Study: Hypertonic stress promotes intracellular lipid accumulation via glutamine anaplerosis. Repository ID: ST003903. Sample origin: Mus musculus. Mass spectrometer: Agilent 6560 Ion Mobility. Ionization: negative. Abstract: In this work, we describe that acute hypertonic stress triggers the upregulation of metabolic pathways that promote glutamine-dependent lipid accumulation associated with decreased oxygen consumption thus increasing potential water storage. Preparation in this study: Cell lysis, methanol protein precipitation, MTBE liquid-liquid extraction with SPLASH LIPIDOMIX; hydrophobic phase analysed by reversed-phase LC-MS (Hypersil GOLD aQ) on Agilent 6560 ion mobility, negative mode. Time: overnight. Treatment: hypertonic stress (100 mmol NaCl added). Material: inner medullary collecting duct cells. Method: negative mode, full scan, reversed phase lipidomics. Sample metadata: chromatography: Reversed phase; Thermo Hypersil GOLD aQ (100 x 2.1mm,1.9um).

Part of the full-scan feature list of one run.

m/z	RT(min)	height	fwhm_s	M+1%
459.0185	7.49	9.7e3	129	-
431.2279	7.49	9.5e3	32	-
129.9758	7.49	8.1e3	9	-
173.0453	7.51	1.5e4	28	-
299.2590	7.51	1.4e4	11	-
339.1996	7.51	1.0e4	10	-
264.9912	7.51	1.0e4	62	-
357.1902	7.51	1.0e4	32	-
573.0277	7.51	1.0e4	124	-
1094.9297	7.51	9.5e3	99	-
317.1599	7.51	9.4e3	42	-
751.0433	7.51	9.3e3	175	-
299.1497	7.51	9.1e3	34	-
231.0048	7.51	9.0e3	7	-
621.0332	7.51	8.7e3	153	-
359.1699	7.51	8.4e3	10	-
341.1842	7.51	8.2e3	6	-
230.9877	7.51	7.9e3	7	-
869.0521	7.51	7.7e3	174	-
165.0190	7.52	2.3e4	10	-
265.1480	7.52	1.6e4	9	-
459.2290	7.52	1.4e4	14	-
551.3799	7.52	1.3e4	8	-
994.5884	7.52	1.2e4	7	66
489.2731	7.52	1.1e4	26	-
139.0067	7.52	1.1e4	24	-
185.0815	7.52	1.1e4	28	-
373.1860	7.52	1.0e4	30	-
287.0011	7.52	1.0e4	27	-
415.2322	7.52	1.0e4	29	-
349.0082	7.52	9.6e3	57	-
403.1964	7.52	9.5e3	25	-
451.0164	7.52	9.4e3	106	-
397.0139	7.52	9.3e3	44	-
617.0296	7.52	9.2e3	148	-
775.0442	7.52	9.2e3	134	-
245.1028	7.52	8.8e3	24	-
447.2224	7.52	8.6e3	23	-
199.0030	7.52	8.5e3	35	-
287.1165	7.52	8.1e3	31	-
297.1533	7.54	1.2e4	10	-
333.0128	7.54	1.1e4	6	-
419.0144	7.54	1.0e4	27	-
387.2014	7.54	9.6e3	29	-
666.5101	7.54	9.6e3	26	-
523.0227	7.54	9.5e3	130	-
345.1555	7.54	9.5e3	24	-
481.4252	7.54	9.2e3	49	-
231.0872	7.54	9.0e3	34	-
445.2428	7.54	8.7e3	26	-
815.0485	7.54	8.4e3	226	-
129.0552	7.54	8.4e3	17	-
279.0035	7.54	8.1e3	95	-
283.2600	7.56	1.8e4	16	-
583.0285	7.56	1.1e4	150	-
621.0318	7.56	1.0e4	92	-
567.0246	7.56	9.5e3	201	-
709.0373	7.56	9.2e3	162	-
457.0191	7.56	9.1e3	31	-
276.9977	7.56	8.5e3	6	-
429.0187	7.56	8.4e3	22	-
230.9988	7.56	8.3e3	12	-
797.0473	7.56	8.2e3	174	-
313.0073	7.57	9.9e3	38	-
535.0230	7.57	9.6e3	128	-
599.0275	7.57	9.2e3	233	-
491.0198	7.57	9.0e3	158	-
377.0145	7.57	8.6e3	13	-
423.3840	7.59	2.2e4	11	32
391.0081	7.59	1.1e4	53	-
321.0085	7.59	9.1e3	89	-
489.0193	7.59	9.1e3	215	-
669.4550	7.59	8.3e3	7	-
887.0536	7.59	7.7e3	182	-
319.2640	7.62	1.9e4	7	-
407.0114	7.62	9.0e3	71	-
355.0132	7.64	1.2e4	242	-
433.0112	7.64	1.2e4	9	-
409.0119	7.64	8.8e3	86	-
289.0076	7.66	1.1e4	199	-
296.9968	7.66	8.8e3	18	-
297.0029	7.67	8.7e3	20	-
222.9991	7.67	7.9e3	25	-
255.0017	7.69	8.6e3	12	-
254.9880	7.71	1.1e4	29	-
533.2941	7.71	8.6e3	9	-
325.2745	7.72	1.0e4	10	-
327.0063	7.72	8.2e3	17	-
245.0023	7.72	7.8e3	4	-
241.0077	7.74	1.1e4	155	-
242.9914	7.74	1.1e4	4	-
162.9827	7.74	1.0e4	27	-
266.9997	7.74	9.0e3	7	-
283.0048	7.74	8.8e3	22	-
325.0026	7.76	9.7e3	149	-
501.0211	7.76	9.7e3	84	-
271.0052	7.76	9.1e3	24	-
357.2800	7.76	8.2e3	6	-
251.0045	7.76	7.9e3	36	-
648.4238	7.77	1.2e4	9	-
303.0016	7.77	9.1e3	15	-
361.0095	7.79	9.8e3	152	-
295.0037	7.79	9.1e3	28	-
443.0164	7.79	8.9e3	118	-
214.9954	7.79	8.5e3	136	-
483.0178	7.81	1.1e4	70	-
377.0096	7.81	9.3e3	21	-
216.9915	7.81	7.8e3	89	-
508.3408	7.84	1.6e4	10	-
475.0189	7.84	9.4e3	86	-
355.0154	7.85	1.2e4	12	-
299.0022	7.85	1.1e4	105	-
359.0054	7.85	1.1e4	26	-
387.0138	7.85	1.1e4	155	-
276.9969	7.85	1.1e4	13	-
425.0150	7.85	8.8e3	59	-
315.0076	7.85	8.2e3	24	-
267.0064	7.85	7.8e3	6	-
252.9914	7.87	8.5e3	34	-
311.0075	7.87	7.8e3	32	-
363.0090	7.89	1.2e4	207	-
274.9991	7.89	9.9e3	95	-
483.0125	7.90	9.8e3	5	-
297.0041	7.90	8.8e3	23	-
219.0040	7.90	8.8e3	26	-
287.0002	7.92	1.2e4	23	-
560.3725	7.92	1.1e4	9	54
242.9925	7.92	1.1e4	10	-
303.0034	7.92	9.1e3	27	-
305.0077	7.92	8.5e3	18	-
337.0089	7.95	9.5e3	28	-
254.9971	7.95	8.8e3	8	-
230.9965	7.95	8.3e3	12	-
429.0148	7.99	8.4e3	9	-
459.0203	8.00	9.9e3	25	-
453.3943	8.02	1.0e4	21	-
427.0158	8.04	9.2e3	65	-
723.0351	8.04	8.6e3	7	-
648.4248	8.05	1.7e4	9	46
387.2016	8.05	8.8e3	18	-
139.0069	8.05	8.2e3	8	-
311.1691	8.07	1.9e4	10	-
165.0190	8.07	1.8e4	8	-
407.0144	8.07	8.8e3	8	-
185.0281	8.09	1.7e4	10	-
421.0094	8.09	1.0e4	8	-
511.4334	8.09	8.9e3	12	-
847.0515	8.09	7.9e3	144	-
813.0486	8.09	7.9e3	173	-
631.0300	8.10	9.4e3	150	-
111.0450	8.10	9.4e3	35	-
245.0014	8.10	9.1e3	16	-
553.0283	8.12	7.9e3	7	-
389.2696	8.14	1.2e4	7	-
298.9949	8.14	9.7e3	14	-
230.9880	8.15	8.3e3	26	-
729.0366	8.15	8.2e3	17	-
353.0083	8.17	1.1e4	86	-
286.9948	8.17	9.9e3	6	-
270.9975	8.17	8.6e3	8	-
425.0172	8.17	8.3e3	8	-
242.9876	8.19	1.1e4	5	-
326.9995	8.19	8.9e3	13	-
212.9965	8.19	7.9e3	14	-
560.3721	8.20	1.8e4	9	37
483.0185	8.20	1.0e4	32	-
367.0098	8.20	9.7e3	158	-
343.0078	8.20	8.9e3	25	-
575.0317	8.20	8.1e3	7	-
218.9882	8.20	7.9e3	43	-
286.9990	8.22	9.9e3	13	-
267.0067	8.22	8.5e3	6	-
266.9879	8.22	7.8e3	6	-
294.9972	8.24	8.3e3	15	-
231.0048	8.24	8.2e3	26	-
369.0061	8.25	1.2e4	82	-
250.9945	8.25	8.0e3	20	-
242.9923	8.27	8.9e3	8	-
353.0071	8.27	8.9e3	6	-
263.0028	8.27	8.9e3	32	-
292.9985	8.27	8.0e3	35	-
457.0169	8.29	9.4e3	90	-
451.0188	8.29	9.0e3	12	-
297.0015	8.30	8.8e3	21	-
429.0158	8.34	8.9e3	26	-
915.5988	8.35	1.4e4	8	69
451.0147	8.35	1.0e4	15	-
274.9948	8.35	8.9e3	7	-
162.9826	8.35	8.2e3	41	-
242.9887	8.40	9.8e3	6	-
207.0052	8.40	7.9e3	29	-
582.4136	8.42	2.3e4	9	37
230.9976	8.42	8.2e3	16	-
495.4417	8.45	1.6e4	11	36
241.0057	8.45	9.8e3	12	-
226.9966	8.49	1.4e4	74	-
165.0409	8.49	8.2e3	6	-
273.0090	8.52	1.1e4	87	-
353.0099	8.52	9.8e3	15	-
324.9997	8.52	9.4e3	11	-
